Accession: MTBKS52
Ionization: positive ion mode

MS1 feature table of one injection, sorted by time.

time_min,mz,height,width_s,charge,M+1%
13.13,117.956,1.6e1,9,-,-
13.13,338.269,1.0e1,5,-,-
13.13,143.064,1.0e1,12,-,-
13.14,184.980,5.3e1,10,-,-
13.15,101.005,1.1e1,3,-,-
13.16,101.067,1.8e1,4,-,-
13.16,531.377,1.6e1,7,-,-
13.16,144.981,1.3e1,5,-,-
13.17,186.969,3.7e1,9,-,-
13.17,158.959,3.2e1,7,-,-
13.18,143.068,9.7e0,5,-,-
13.19,241.879,3.3e1,9,-,-
13.20,182.959,3.9e1,5,-,-
13.20,137.962,1.4e1,8,-,-
13.21,313.884,9.1e0,5,-,-
13.23,157.078,2.2e1,12,-,-
13.23,143.957,5.5e1,18,-,-
13.23,182.961,4.2e1,3,-,-
13.23,145.949,2.7e1,12,-,-
13.24,223.984,2.6e1,4,-,-
13.25,142.985,1.5e1,7,-,-
13.26,457.226,1.2e1,6,-,-
13.27,184.981,4.8e1,10,-,-
13.27,100.011,2.3e1,4,-,-
13.28,417.230,1.2e1,5,-,-
13.29,113.961,2.9e1,12,-,-
13.29,138.968,1.6e1,7,-,-
13.29,130.964,1.0e1,4,-,-
13.29,144.979,8.1e0,5,-,-
13.30,110.016,2.8e1,19,-,-
13.30,128.949,1.8e1,23,-,-
13.30,117.955,1.1e1,6,-,-
13.32,241.874,2.1e1,7,-,-
13.33,115.961,3.2e1,16,-,-
13.33,178.991,1.1e1,3,-,-
13.33,124.953,9.8e0,6,-,-
13.34,154.961,1.9e1,3,-,-
13.34,195.991,1.1e1,5,-,-
13.34,146.977,8.1e0,4,-,-
13.36,142.992,1.7e1,7,-,-
13.36,183.961,9.1e0,4,-,-
13.36,491.161,8.1e0,9,-,-
13.37,101.009,1.0e1,5,-,-
13.38,140.992,4.2e1,28,-,-
13.38,125.967,8.1e0,4,-,-
13.39,312.255,3.1e1,5,-,-
13.40,483.262,2.5e1,4,-,-
13.40,536.169,1.1e1,4,-,-
13.40,290.602,9.3e0,4,-,-
13.41,182.959,3.4e1,8,-,-
13.41,243.879,3.3e1,10,-,-
13.41,443.314,1.1e1,4,-,-
13.42,157.081,2.0e1,6,-,-
13.42,541.172,1.7e1,3,-,-
13.42,114.010,9.1e0,5,-,-
13.43,312.250,3.3e1,5,-,-
13.43,154.967,2.0e1,7,-,-
13.43,144.977,1.5e1,5,-,-
13.44,578.179,1.3e1,4,-,-
13.45,223.984,2.5e1,5,-,-
13.45,156.983,1.4e1,4,-,-
13.45,531.377,1.2e1,5,-,-
13.46,140.954,1.8e1,5,-,-
13.46,101.007,1.3e1,9,-,-
13.46,448.239,9.8e0,6,-,-
13.47,443.339,1.4e1,3,-,-
13.48,243.883,3.6e1,7,-,-
13.48,302.969,1.7e1,4,-,-
13.49,113.959,2.7e1,4,-,-
13.50,256.896,9.1e0,4,-,-
13.50,817.489,9.1e0,3,-,-
13.50,483.258,2.2e1,3,-,-
13.50,137.962,1.8e1,6,-,-
13.50,143.059,1.0e1,5,-,-
13.51,143.958,5.4e1,13,-,-
13.51,145.951,2.4e1,13,-,-
13.53,465.250,5.9e1,17,-,-
13.54,158.954,2.3e1,5,-,-
13.55,157.081,1.7e1,5,-,-
13.56,186.973,3.5e1,5,-,-
13.56,113.962,2.4e1,16,-,-
13.56,144.982,1.5e1,7,-,-
13.56,153.955,8.1e0,3,-,-
13.58,465.246,6.1e1,4,-,-
13.59,337.265,2.1e1,6,-,-
13.60,126.961,9.1e0,4,-,-
13.61,143.953,4.8e1,5,-,-
13.61,158.961,2.9e1,12,-,-
13.61,241.882,2.2e1,4,-,-
13.61,101.503,1.2e1,6,-,-
13.62,115.960,2.8e1,6,-,-
13.63,578.187,1.6e1,6,-,-
13.63,448.234,1.2e1,7,-,-
13.63,128.952,9.1e0,4,-,-
13.64,302.970,2.2e1,3,-,-
13.64,509.274,9.1e0,2,-,-
13.64,566.550,8.1e0,5,-,-
13.65,165.981,2.4e1,13,-,-
13.66,541.172,2.1e1,9,-,-
13.66,466.259,1.9e1,4,-,-
13.66,101.007,9.1e0,3,-,-
13.67,184.983,6.3e1,25,-,-
13.67,304.963,1.9e1,5,-,-
13.67,141.979,2.6e1,6,-,-
13.67,592.533,8.1e0,3,-,-
13.69,144.983,1.3e1,5,-,-
13.69,143.065,1.1e1,5,-,-
13.71,270.090,2.2e1,7,-,-
13.71,100.956,8.3e0,3,-,-
13.72,143.954,5.4e1,7,-,-
13.72,115.963,2.5e1,10,-,-
13.72,117.960,1.6e1,3,-,-
13.72,128.950,1.5e1,9,-,-
13.72,271.092,1.1e1,5,-,-
13.72,157.081,2.1e1,17,-,-
13.72,138.969,1.7e1,7,-,-
13.72,284.911,1.4e1,6,-,-
13.72,620.599,8.1e0,4,-,-
13.73,142.987,1.9e1,3,-,-
13.73,114.010,1.2e1,18,-,-
13.75,137.963,1.8e1,9,-,-
13.75,291.884,8.1e0,5,-,-
13.76,140.992,4.5e1,15,-,-
13.76,113.958,2.1e1,4,-,-
13.76,399.297,1.3e1,7,-,-
13.76,622.617,1.0e1,4,-,-
13.77,715.192,9.1e0,3,-,-
13.78,182.958,3.6e1,8,-,-
13.78,110.013,2.1e1,4,-,-
13.78,144.973,1.4e1,4,-,-
13.78,183.953,1.1e1,4,-,-
13.78,478.412,9.1e0,3,-,-
13.79,648.618,1.0e1,2,-,-
13.80,639.118,8.1e0,5,-,-
13.81,341.253,1.8e1,4,-,-
13.81,101.006,1.1e1,9,-,-
13.82,101.506,1.4e1,8,-,-
13.82,554.545,9.0e0,5,-,-
13.83,576.513,8.1e0,4,-,-
13.84,839.533,1.0e1,4,-,-
13.86,144.986,1.1e1,3,-,-
13.86,473.323,1.0e1,8,-,-
13.87,113.012,3.2e1,18,-,-
13.87,110.017,2.0e1,11,-,-
13.87,142.987,1.9e1,5,-,-
13.88,110.014,2.5e1,12,-,-
13.89,140.958,1.7e1,5,-,-
13.89,113.960,1.8e1,5,-,-
13.89,100.956,1.4e1,4,-,-
13.89,250.864,9.1e0,5,-,-
13.89,113.512,9.1e0,5,-,-
13.90,182.956,4.5e1,3,-,-
13.90,243.880,4.2e1,20,1,22
13.90,165.984,2.1e1,3,-,-
13.90,498.484,8.7e0,4,-,-
13.91,184.979,6.6e1,7,-,-
13.92,157.077,2.4e1,5,-,-
13.92,141.951,2.4e1,9,-,-
13.93,524.515,8.8e0,5,-,-
13.95,117.958,1.7e1,9,-,-
13.96,184.982,6.8e1,12,-,-
13.96,223.979,2.6e1,5,-,-
13.97,165.981,2.2e1,5,-,-
13.98,101.502,1.4e1,6,-,-
13.98,138.971,1.3e1,3,-,-
13.98,634.610,1.1e1,6,-,-
13.98,752.496,8.1e0,4,-,-
13.99,143.957,6.1e1,24,-,-
13.99,450.394,1.2e1,3,-,-
13.99,128.946,1.0e1,4,-,-
13.99,154.965,1.4e1,5,-,-
13.99,125.971,1.1e1,4,-,-
14.00,142.984,2.4e1,17,-,-
14.00,464.418,1.2e1,7,-,-
14.00,578.552,1.0e1,5,-,-
14.02,100.008,2.2e1,26,-,-
14.02,165.985,1.7e1,2,-,-
14.02,101.005,1.1e1,11,-,-
14.03,243.884,4.2e1,6,-,-
14.03,454.427,1.2e1,6,-,-
14.04,562.521,1.2e1,5,-,-
14.05,186.977,3.1e1,9,-,-
14.06,284.904,2.0e1,3,-,-
14.06,575.408,1.8e1,3,-,-
14.06,751.494,1.0e1,5,1,50
14.07,141.956,3.0e1,6,-,-
14.07,311.249,2.0e1,5,-,-
14.07,138.972,1.7e1,2,-,-
14.07,114.007,1.0e1,8,-,-
14.08,115.961,3.2e1,21,-,-
14.08,101.962,1.1e1,6,-,-
14.09,243.878,4.4e1,11,-,-
14.09,128.950,9.2e0,5,-,-
14.10,223.985,2.8e1,6,-,-
14.10,101.506,1.0e1,3,-,-
14.11,452.406,1.5e1,13,-,-
14.11,100.953,8.1e0,4,-,-
14.12,578.554,1.4e1,4,-,-
14.12,485.103,1.1e1,4,-,-
14.13,158.956,1.7e1,4,-,-
